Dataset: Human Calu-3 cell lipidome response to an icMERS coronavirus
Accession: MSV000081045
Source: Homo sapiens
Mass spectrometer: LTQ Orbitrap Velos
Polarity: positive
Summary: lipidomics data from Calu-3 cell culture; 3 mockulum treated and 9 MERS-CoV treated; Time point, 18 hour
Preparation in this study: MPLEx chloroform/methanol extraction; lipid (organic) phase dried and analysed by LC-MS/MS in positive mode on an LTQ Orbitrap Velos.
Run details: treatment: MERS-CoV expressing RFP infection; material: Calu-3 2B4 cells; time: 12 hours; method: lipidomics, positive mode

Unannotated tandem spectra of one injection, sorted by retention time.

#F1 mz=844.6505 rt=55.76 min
183.9954=5;
659.6666=12;
784.6074=12;
785.5933=52;
786.6668=100;
826.7991=6

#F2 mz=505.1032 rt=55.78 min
124.9996=13;
147.0656=34;
149.0449=100;
150.0439=14;
151.0417=27;
163.0157=25;
167.0559=10;
181.0265=9;
221.0844=19;
223.0816=9;
239.0954=6;
281.0512=44;
282.0518=18;
283.0481=47;
299.0616=29;
300.0614=10;
301.0590=31;
326.9628=8;
327.9649=6;
328.9636=28;
341.0176=6;
343.0143=9;
344.9759=15;
345.9779=7;
346.9738=30;
361.0241=7;
417.0355=7;
445.2711=20

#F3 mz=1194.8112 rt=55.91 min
563.2742=22;
619.3215=23;
675.3979=41;
728.0065=5;
729.2495=72;
731.4570=60;
785.2296=100;
785.9759=5;
787.4157=12;
839.9316=4;
841.2646=94;
842.1550=4;
843.5678=9;
896.7918=16;
897.4959=34;
899.6403=12;
952.8528=4;
953.5139=10

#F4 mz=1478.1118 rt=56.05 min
692.6829=25;
693.6705=26;
707.6223=11;
718.6705=83;
719.7266=77;
732.7085=14;
733.7378=18;
746.2480=10;
752.5860=5;
760.7772=100;
761.6265=56;
762.6262=5;
774.7563=12;
775.8086=7;
786.8179=32;
787.7196=18;
788.8174=4;
901.6350=4;
943.7777=7;
944.7836=19;
970.7809=7;
1420.1462=15

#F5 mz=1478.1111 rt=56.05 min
691.9495=5;
692.6798=39;
705.8508=5;
718.6666=100;
730.5946=6;
732.7092=25;
734.7886=11;
744.7555=14;
746.0419=5;
748.8787=7;
752.6935=6;
760.6146=99;
761.7172=9;
762.7757=4;
774.7222=23;
777.7828=6;
786.6788=51;
787.6346=4;
788.7881=10;
800.7804=6;
875.6312=4;
943.7302=17;
969.7959=5;
1419.2009=15

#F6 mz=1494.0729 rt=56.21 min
732.6490=29;
733.7063=54;
734.6282=96;
746.6876=5;
747.7295=6;
748.7200=15;
760.6449=100;
761.6620=33;
762.7151=18;
774.7006=15;
775.6801=7;
776.6828=14;
917.7263=4;
943.6772=11;
944.7683=7;
1435.1858=9

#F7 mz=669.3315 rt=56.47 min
277.3035=12;
295.2980=100;
340.0156=38;
650.7369=4;
652.2456=78

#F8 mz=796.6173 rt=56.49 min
184.0244=100;
184.9960=11;
613.6298=11;
655.6541=6;
737.6226=52

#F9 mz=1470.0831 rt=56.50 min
363.3316=8;
364.3336=9;
603.6034=100;
726.6409=38;
744.6816=47;
967.0325=5

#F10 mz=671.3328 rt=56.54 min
295.3114=81;
296.3086=32;
297.3485=37;
340.1171=11;
341.1599=11;
342.1012=24;
652.4453=6;
653.5989=24;
654.4150=100

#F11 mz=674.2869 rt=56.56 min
297.2988=4;
311.3024=20;
362.3229=6;
364.3204=100;
613.2726=5;
614.5023=5;
655.7228=10;
656.6983=43;
657.5657=15

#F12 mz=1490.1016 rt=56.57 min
603.6097=76;
604.5809=100;
605.6221=47;
704.6434=10;
718.6213=14;
719.5830=11;
720.5709=10;
730.6957=17;
732.6351=12;
744.6574=38;
745.5538=79;
746.6039=38;
758.5582=10;
760.6655=11;
770.7466=19;
771.7501=20;
772.6232=27;
785.9587=5;
786.7343=10

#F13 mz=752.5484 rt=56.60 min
359.2721=18;
360.2771=28;
361.2711=17;
364.2925=35;
365.2809=46;
366.2684=21;
387.2993=11;
388.2995=19;
389.3002=16;
390.2965=12;
391.3387=5;
392.3233=66;
393.3223=100;
394.3093=56;
611.5980=73;
733.6368=8;
734.5967=51

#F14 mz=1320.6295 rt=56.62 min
310.8734=26;
348.2139=25;
355.4217=37;
472.2734=24;
548.4731=36;
575.5182=62;
693.3802=87;
715.5393=24;
754.5798=52;
769.0135=43;
782.5654=30;
784.6155=23;
813.2986=87;
835.6362=28;
837.7987=35;
842.3830=25;
871.5981=38;
946.1665=24;
974.6949=48;
1064.4822=62;
1101.6237=100;
1128.0625=44;
1174.8713=48;
1180.2362=35;
1225.4633=24;
1260.3160=38;
1261.1066=64;
1302.7328=84

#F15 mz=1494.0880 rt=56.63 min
364.4055=24;
388.2875=19;
603.7315=21;
604.5310=58;
605.8423=23;
627.7299=55;
628.8324=64;
629.7091=43;
722.1367=20;
726.7200=21;
727.8445=28;
733.7841=25;
734.7115=27;
735.7048=43;
745.7903=32;
746.7325=22;
748.7178=100;
750.7949=23;
751.6866=35;
752.7034=39;
761.8209=50;
762.7752=59;
768.6487=33;
769.6166=40;
770.6683=76;
776.8789=22;
778.0173=18;
992.3136=18

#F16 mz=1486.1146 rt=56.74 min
341.3057=8;
578.6248=15;
627.6542=21;
628.7715=13;
718.6181=50;
719.6718=37;
732.7175=13;
733.7092=6;
742.7070=8;
768.6063=88;
769.6400=100;
782.8057=9;
902.7711=9;
952.8776=8;
1428.1938=9

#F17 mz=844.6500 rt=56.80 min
183.9920=12;
310.1287=11;
462.4446=18;
604.4335=4;
633.7316=5;
645.7059=5;
659.1439=4;
659.8065=40;
661.6796=9;
703.7522=11;
784.6913=10;
785.6346=52;
786.7065=100;
826.9238=11

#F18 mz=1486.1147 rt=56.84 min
577.6239=8;
627.6688=13;
718.7291=61;
732.7166=6;
741.7445=5;
768.6438=100;
782.7373=11;
901.8572=4;
1427.4258=5

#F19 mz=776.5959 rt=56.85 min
184.0542=75;
185.0026=23;
185.9833=7;
359.3365=5;
364.2973=8;
387.3251=33;
390.3231=100;
413.3642=4;
416.4618=6;
418.3851=22;
591.6628=7;
758.6445=18

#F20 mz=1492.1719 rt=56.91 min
718.6835=93;
719.6923=78;
732.7123=16;
733.7227=13;
774.7224=100;
775.7139=98;
788.7183=13;
789.7399=17;
901.7794=6;
902.7751=4;
957.7679=9;
958.7889=8;
1434.2488=12

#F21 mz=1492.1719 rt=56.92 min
718.6419=84;
732.6583=11;
774.6550=100;
788.6846=15;
901.8018=5;
957.6790=8;
1433.1349=6

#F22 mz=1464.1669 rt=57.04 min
718.6796=9;
719.6892=15;
720.6519=100;
734.6662=12;
744.6306=71;
745.6240=16;
746.6485=10;
758.6398=14;
903.6772=5;
927.6882=9;
1405.1234=5

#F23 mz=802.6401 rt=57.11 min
184.0313=100;
185.0258=20;
186.0101=6;
390.3141=15;
413.3640=6;
416.3552=9;
603.7329=4;
784.5926=5

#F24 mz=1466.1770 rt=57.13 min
719.8323=5;
720.6665=77;
721.6488=100;
722.6366=54;
734.6174=9;
735.6532=10;
736.6915=6;
744.6953=41;
745.6543=63;
746.6437=54;
758.6464=7;
759.6821=13;
760.6573=11;
904.7272=5;
928.6848=9;
929.7552=8;
1407.1411=10

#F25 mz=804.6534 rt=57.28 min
95.0854=4;
120.9662=13;
146.9820=6;
178.0243=10;
184.0734=100;
185.0770=29;
186.0778=24;
341.3050=12;
605.5512=31;
627.5352=20;
649.5171=78;
745.5128=4;
747.4932=7

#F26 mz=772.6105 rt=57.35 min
184.0331=100;
185.0220=19;
185.9893=4;
505.4224=6;
712.6279=17;
713.6204=5;
729.6240=6

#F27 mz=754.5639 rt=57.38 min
266.2504=4;
267.3265=6;
364.2552=78;
365.2436=100;
366.2401=48;
389.2955=28;
390.3040=55;
391.3069=43;
613.5532=31;
695.5281=35;
711.5262=46;
735.6839=6;
736.6044=43

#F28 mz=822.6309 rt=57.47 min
183.9993=100;
184.9829=10;
639.5887=10;
763.6233=38

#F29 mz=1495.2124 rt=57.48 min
746.7196=42;
747.7142=99;
748.7069=100;
749.6879=41;
760.6875=6;
761.7136=17;
762.7043=16;
763.7251=6;
930.7540=8;
931.7402=9;
932.7501=6;
1436.2603=8

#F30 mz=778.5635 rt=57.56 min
385.3679=27;
386.3616=41;
387.3574=17;
389.4018=23;
390.3665=56;
392.3690=92;
393.3572=100;
394.3490=35;
464.4669=8;
759.6903=27;
760.6934=33

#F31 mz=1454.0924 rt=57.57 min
364.2292=30;
389.2822=16;
561.5403=5;
611.5793=9;
702.5493=30;
734.5795=4;
752.5482=100;
924.8094=12;
974.7913=11

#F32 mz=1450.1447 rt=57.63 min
724.6361=5;
746.6763=58;
747.7257=100;
748.6882=72

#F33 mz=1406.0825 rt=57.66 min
339.2878=17;
340.3497=12;
364.2897=43;
365.2908=24;
366.2449=5;
561.6244=10;
562.6141=16;
563.6332=8;
685.6487=6;
702.6337=67;
703.6671=100;
704.6490=55;
924.9136=10;
925.8794=26;
926.8751=31

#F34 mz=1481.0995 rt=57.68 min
720.7391=23;
721.6677=43;
732.5801=6;
733.7662=10;
734.6632=56;
735.7042=61;
746.6415=67;
747.7147=100;
748.7030=25;
749.8295=16;
760.6714=37;
761.6873=24;
763.7699=4;
775.6204=4;
777.6782=5;
778.6713=12;
904.7968=5;
917.8372=5;
929.8483=8;
1422.1676=12

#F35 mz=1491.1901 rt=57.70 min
744.6923=64;
745.6941=59;
746.6959=100;
747.6660=93;
758.6707=12;
759.6870=13;
760.7335=11;
761.6904=12;
927.7404=8;
928.6860=9;
929.6935=5;
930.7958=5;
1432.1099=10

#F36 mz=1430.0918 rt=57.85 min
339.3148=20;
364.2618=20;
390.3129=36;
561.5911=11;
587.6207=15;
702.5813=57;
710.6257=5;
728.5906=100;
950.8357=39

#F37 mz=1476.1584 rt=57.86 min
632.0060=5;
704.7551=13;
706.6216=23;
716.8329=13;
718.7101=19;
730.7173=44;
732.7800=100;
744.7617=100;
746.7574=68;
747.4390=6;
748.7578=17;
758.8328=33;
770.8486=16;
772.7144=44;
773.7539=25;
774.8621=28;
927.3816=10;
929.8121=12;
942.7831=8;
956.0020=7;
974.8704=5;
995.2026=6;
997.1317=10;
1038.1061=6;
1192.7936=6;
1333.6710=6;
1353.2264=5;
1458.5156=6

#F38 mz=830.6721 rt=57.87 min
183.9499=34;
382.1777=5;
631.6183=90;
645.6049=79;
668.7501=50;
689.7022=13;
707.5933=5;
771.5897=100;
772.6271=19;
787.4752=6;
803.2874=5;
812.0346=4;
812.6882=18;
813.7924=8

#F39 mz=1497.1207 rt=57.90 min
653.7814=13;
654.7312=19;
721.7770=11;
734.7592=20;
735.8734=35;
737.8834=10;
746.6499=15;
747.7465=67;
748.6971=100;
749.7476=87;
750.7684=45;
761.8391=12;
762.8073=32;
763.8436=32;
764.8760=15;
768.6255=12;
769.9235=17;
776.8538=10;
794.7384=28;
795.6297=43;
873.7892=12;
875.5546=15;
932.1104=10;
932.9424=15;
1213.8502=15;
1351.9434=29;
1436.0717=30;
1479.2095=27

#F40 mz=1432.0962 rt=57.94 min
339.3120=26;
340.3356=11;
364.3014=26;
365.2897=13;
390.3299=56;
391.3373=30;
392.3536=6;
462.4140=5;
561.6365=6;
562.6042=7;
563.6501=34;
587.6856=11;
588.6335=13;
589.6626=8;
702.6880=43;
703.6469=62;
704.6528=57;
711.7030=5;
728.6285=79;
729.6956=100;
730.6685=55;
951.2010=15;
951.9985=31;
952.9236=49

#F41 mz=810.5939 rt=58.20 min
146.9820=100;
184.0736=50;
467.2544=5;
605.5518=45;
606.5544=11;
627.5331=72;
628.5366=17;
751.5257=24;
752.5298=6;
810.5993=9

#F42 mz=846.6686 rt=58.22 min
183.9643=41;
661.6649=24;
705.6564=12;
786.5548=10;
787.6180=70;
788.6763=100

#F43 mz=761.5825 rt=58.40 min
183.9563=100;
184.9529=10;
294.2549=38;
295.2704=10

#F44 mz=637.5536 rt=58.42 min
289.2386=5;
305.2961=7;
307.2993=100;
311.2340=7;
581.3584=13;
619.6364=27

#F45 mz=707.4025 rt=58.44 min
183.9669=18;
321.9734=35;
333.2924=29;
351.3150=100;
439.2460=6;
587.4644=8;
609.5790=15;
690.2470=44

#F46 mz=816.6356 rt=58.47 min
184.0039=100;
185.0015=26;
186.0121=9;
369.2083=5;
693.6097=5;
757.6228=11;
773.6055=10

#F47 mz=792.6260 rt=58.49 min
124.9999=7;
184.0735=100;
185.0771=37;
186.0779=35;
187.0813=7

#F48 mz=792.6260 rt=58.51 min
183.9816=100;
184.9838=41;
185.9912=31;
186.9787=5;
651.6226=19;
733.6006=29;
749.5617=19

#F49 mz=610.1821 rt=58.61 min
147.0657=4;
149.0450=13;
221.0846=30;
239.0953=9;
266.9992=11;
281.0514=19;
285.0100=20;
299.0618=14;
355.0700=100;
400.9847=15;
415.0372=11;
418.9951=5

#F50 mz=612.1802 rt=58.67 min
147.0657=7;
149.0449=23;
221.0845=38;
222.0851=11;
223.0809=13;
239.0954=11;
241.0916=4;
266.9993=12;
267.9988=5;
268.9963=7;
281.0513=17;
282.0521=9;
283.0484=14;
285.0100=19;
286.0102=8;
287.0070=14;
299.0616=12;
300.0627=7;
301.0595=8;
355.0701=67;
356.0706=46;
357.0679=100;
400.9844=6;
401.9850=7;
402.9823=18;
416.0385=5;
417.0352=12;
420.9932=5

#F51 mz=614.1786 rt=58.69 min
147.0657=8;
149.0449=27;
151.0417=14;
221.0845=32;
222.0849=17;
223.0810=33;
239.0956=9;
241.0920=11;
267.9987=8;
268.9962=20;
281.0518=12;
282.0522=9;
283.0488=23;
284.0495=9;
285.0103=16;
286.0103=14;
287.0071=31;
288.0072=10;
301.0593=17;
355.0701=21;
356.0711=30;
357.0677=100;
358.0682=47;
359.0655=53;
402.9819=14;
403.9826=11;
404.9810=17;
419.0314=8
